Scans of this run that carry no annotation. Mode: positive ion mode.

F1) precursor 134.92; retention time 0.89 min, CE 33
# m/z,intensidad
61.93,24
88.11,37
88.82,999
106.37,118
107.02,265
115.96,69
117.03,103

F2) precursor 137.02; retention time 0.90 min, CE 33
# m/z,intensidad
135.91,999
136.97,108

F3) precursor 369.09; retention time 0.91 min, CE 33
# m/z,intensidad
136.06,999
270.25,112
270.92,667
350.19,13

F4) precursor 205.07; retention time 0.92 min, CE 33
# m/z,intensidad
83.92,51
149.04,68
169.16,74
170.14,285
184.26,27
186.10,358
187.06,999
187.90,59

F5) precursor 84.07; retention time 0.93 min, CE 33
# m/z,intensidad
83.19,44
83.93,999

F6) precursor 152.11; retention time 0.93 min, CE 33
# m/z,intensidad
88.96,6
107.03,6
108.88,20
109.88,38
123.13,93
124.06,17
133.01,30
134.18,31
134.88,252
136.00,15
151.94,999

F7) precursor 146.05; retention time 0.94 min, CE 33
# m/z,intensidad
59.93,70
85.85,112
86.84,467
88.03,12
103.90,424
104.93,15
110.95,12
127.25,66
128.00,548
128.97,316
130.02,13
145.93,999

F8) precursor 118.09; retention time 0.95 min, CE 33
# m/z,intensidad
72.04,999
117.94,337

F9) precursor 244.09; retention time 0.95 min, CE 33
# m/z,intensidad
84.00,30
111.86,999
215.15,21

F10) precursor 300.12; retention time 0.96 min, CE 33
# m/z,intensidad
118.16,11
218.99,14
264.93,999
281.25,20
282.30,43
282.90,293

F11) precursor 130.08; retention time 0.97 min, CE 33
# m/z,intensidad
83.04,5
83.98,8
84.87,114
110.95,28
112.05,93
112.97,7
129.97,999

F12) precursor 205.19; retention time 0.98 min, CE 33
# m/z,intensidad
109.08,14
129.95,21
146.04,15
148.95,87
159.11,19
168.22,12
169.23,101
170.04,248
174.07,14
186.03,313
187.07,999
187.98,88

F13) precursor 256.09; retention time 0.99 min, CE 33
# m/z,intensidad
123.93,999

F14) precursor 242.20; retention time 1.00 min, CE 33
# m/z,intensidad
163.02,12
224.95,999

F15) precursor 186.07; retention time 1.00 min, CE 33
# m/z,intensidad
83.85,923
94.94,160
104.02,70
110.10,202
119.93,83
139.01,134
139.99,48
141.98,445
143.00,113
149.06,70
149.98,64
151.10,122
157.22,101
158.10,52
167.06,653
167.98,979
168.94,999
169.98,530

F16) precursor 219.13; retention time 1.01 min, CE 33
# m/z,intensidad
89.95,999
97.94,773
121.96,72
129.97,193
146.52,17
155.97,89
168.94,41
169.98,242
172.99,109
174.04,35
177.18,22
186.12,21
187.11,133
190.95,29
200.43,110
201.29,510
202.07,971
203.16,52

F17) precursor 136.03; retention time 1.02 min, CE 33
# m/z,intensidad
72.93,8
88.97,150
89.95,19
92.99,43
106.88,86
107.87,42
108.94,33
116.92,31
117.87,135
118.96,65
136.00,999

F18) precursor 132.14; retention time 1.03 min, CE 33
# m/z,intensidad
68.87,28
87.05,37
112.95,10
113.95,36
115.02,6
132.09,999

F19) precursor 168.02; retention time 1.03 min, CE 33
# m/z,intensidad
121.92,11
150.06,999

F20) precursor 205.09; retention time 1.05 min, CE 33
# m/z,intensidad
109.10,14
148.49,11
149.10,74
168.93,77
169.95,290
174.17,11
186.07,371
187.15,999
188.14,56

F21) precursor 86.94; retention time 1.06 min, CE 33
# m/z,intensidad
86.09,81
86.93,999

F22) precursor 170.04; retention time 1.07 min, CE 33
# m/z,intensidad
123.94,999
152.92,260

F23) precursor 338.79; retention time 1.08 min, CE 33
# m/z,intensidad
123.97,80
152.97,59
170.03,999

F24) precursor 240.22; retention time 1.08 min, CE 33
# m/z,intensidad
133.02,16
161.20,11
197.15,999
198.19,144
211.08,311
212.14,57
223.06,39

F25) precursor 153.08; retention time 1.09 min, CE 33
# m/z,intensidad
101.99,12
106.96,357
124.23,26
124.88,321
126.01,20
132.90,24
134.95,42
135.91,999
152.97,47

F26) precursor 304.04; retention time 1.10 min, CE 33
# m/z,intensidad
111.03,20
132.86,11
153.07,18
169.96,17
199.01,210
224.87,21
260.08,10
285.32,47
286.25,201
286.96,999

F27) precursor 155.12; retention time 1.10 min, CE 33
# m/z,intensidad
101.93,11
107.04,79
107.98,312
108.97,241
135.96,73
136.92,999
137.94,798

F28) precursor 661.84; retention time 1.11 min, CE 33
# m/z,intensidad
208.03,13
249.52,14
261.12,10
263.17,40
268.14,34
313.86,72
356.13,93
357.96,999
507.89,227
509.18,257
509.98,580
563.04,11
584.16,13
586.30,13

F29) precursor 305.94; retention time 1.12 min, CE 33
# m/z,intensidad
136.09,24
152.93,999
287.92,13

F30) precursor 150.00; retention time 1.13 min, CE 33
# m/z,intensidad
101.92,14
103.90,342
105.96,21
123.06,16
130.07,11
131.08,17
132.16,232
133.02,999
149.88,31

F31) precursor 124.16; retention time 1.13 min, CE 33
# m/z,intensidad
67.92,9
95.01,7
106.93,96
123.92,999

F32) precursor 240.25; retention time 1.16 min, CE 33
# m/z,intensidad
132.95,24
161.01,19
197.12,999
198.09,116
211.15,119
212.29,14
223.20,44

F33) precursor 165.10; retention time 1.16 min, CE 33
# m/z,intensidad
80.84,14
83.85,54
85.05,56
93.97,11
94.99,20
105.92,191
106.97,449
108.05,21
120.17,29
121.07,93
130.20,18
131.04,136
132.07,147
133.03,999
133.99,49
165.15,12

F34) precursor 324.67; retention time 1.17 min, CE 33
# m/z,intensidad
96.91,160
163.20,999
221.26,64
222.58,108
227.32,103
253.30,127
279.07,209
280.35,62
286.82,71
287.48,142
288.33,107
289.17,133
292.14,76
295.94,114
305.48,364
306.38,601
307.25,591
308.39,99

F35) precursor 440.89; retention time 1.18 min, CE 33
# m/z,intensidad
129.99,25
132.00,27
163.21,999
240.26,33
259.99,38
271.10,12
278.15,16
279.22,94
290.09,12
320.24,13
376.31,26
380.40,14
394.61,29
395.57,15
403.19,24
404.11,27
422.27,30
423.25,14

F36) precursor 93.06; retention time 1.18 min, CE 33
# m/z,intensidad
57.07,38
74.99,37
83.06,24
92.94,999

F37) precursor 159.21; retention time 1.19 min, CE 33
# m/z,intensidad
117.86,29
131.09,7
132.01,16
142.08,12
144.09,9
159.00,999

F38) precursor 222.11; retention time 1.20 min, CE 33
# m/z,intensidad
112.82,93
168.95,119
185.41,12
186.86,999
189.98,13
203.05,24
203.90,79
204.77,181

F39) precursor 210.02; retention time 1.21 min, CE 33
# m/z,intensidad
175.08,58
192.77,999

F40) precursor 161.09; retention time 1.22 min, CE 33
# m/z,intensidad
132.07,12
133.01,29
143.01,14
146.23,11
161.03,999

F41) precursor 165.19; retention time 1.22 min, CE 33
# m/z,intensidad
80.01,11
81.02,12
83.94,56
84.89,56
93.92,12
94.91,18
105.95,196
106.85,425
107.99,13
120.05,29
121.02,94
130.02,23
131.11,113
132.10,180
132.96,999
134.08,40
165.07,13

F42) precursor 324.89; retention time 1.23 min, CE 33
# m/z,intensidad
96.90,32
100.09,27
132.10,23
144.25,24
163.16,938
196.49,23
242.71,25
278.29,29
280.17,66
288.34,26
291.92,999
292.91,173
302.43,25
306.03,274
307.11,245
308.32,28
309.47,27
315.85,25

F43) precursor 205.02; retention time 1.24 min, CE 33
# m/z,intensidad
108.88,13
121.02,12
135.15,15
149.01,64
169.06,100
170.15,273
172.10,11
174.12,16
185.99,466
186.98,999
187.98,50

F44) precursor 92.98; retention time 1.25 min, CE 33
# m/z,intensidad
56.98,10
59.81,11
61.05,6
64.83,17
74.08,12
74.99,174
83.05,11
93.02,999

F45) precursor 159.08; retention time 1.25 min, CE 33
# m/z,intensidad
58.02,8
102.02,9
103.99,8
118.03,30
123.07,6
131.95,14
141.01,13
141.94,5
144.07,9
159.06,999

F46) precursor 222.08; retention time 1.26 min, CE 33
# m/z,intensidad
113.00,99
160.96,15
165.05,10
169.07,118
186.89,999
193.05,13
203.34,36
204.08,100
204.86,194
207.11,15

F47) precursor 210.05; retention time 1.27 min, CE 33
# m/z,intensidad
175.06,63
192.84,999

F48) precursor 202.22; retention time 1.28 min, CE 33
# m/z,intensidad
61.85,63
101.97,999
102.99,30
122.99,12
146.07,102

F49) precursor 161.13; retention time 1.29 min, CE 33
# m/z,intensidad
86.94,6
117.95,41
118.89,10
128.90,6
130.01,6
132.02,6
133.12,9
142.13,9
143.07,21
144.04,9
146.19,9
159.07,6
161.05,999

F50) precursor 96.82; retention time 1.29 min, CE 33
# m/z,intensidad
95.86,347
96.92,999

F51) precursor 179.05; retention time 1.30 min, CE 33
# m/z,intensidad
120.13,39
129.96,67
131.94,999
132.97,37
133.93,11
148.03,208
161.04,56
162.10,48

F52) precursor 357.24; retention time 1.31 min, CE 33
# m/z,intensidad
130.06,14
131.97,62
179.10,999
180.14,16

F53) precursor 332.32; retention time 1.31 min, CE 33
# m/z,intensidad
107.98,18
136.09,15
151.99,65
170.09,82
314.21,999
315.26,133

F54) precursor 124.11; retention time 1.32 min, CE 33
# m/z,intensidad
106.84,999
123.93,76

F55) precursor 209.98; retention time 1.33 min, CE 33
# m/z,intensidad
174.94,60
177.88,39
192.89,999

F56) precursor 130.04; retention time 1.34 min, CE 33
# m/z,intensidad
83.85,845
85.03,12
101.91,18
110.90,36
111.98,17
129.83,999

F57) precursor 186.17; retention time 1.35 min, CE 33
# m/z,intensidad
139.92,218
168.98,999

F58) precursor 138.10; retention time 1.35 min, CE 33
# m/z,intensidad
120.89,999

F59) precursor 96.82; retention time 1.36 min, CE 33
# m/z,intensidad
95.92,432
96.87,999

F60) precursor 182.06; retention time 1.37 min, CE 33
# m/z,intensidad
133.22,21
134.02,38
135.09,16
136.08,231
164.90,999

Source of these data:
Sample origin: Nicotiana tabacum
This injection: material: leaf; strain: White Burley; method: LC-MS positive ion mode, Thermo LTQ
Dataset: M-CMV infected Nicotiana tabacum
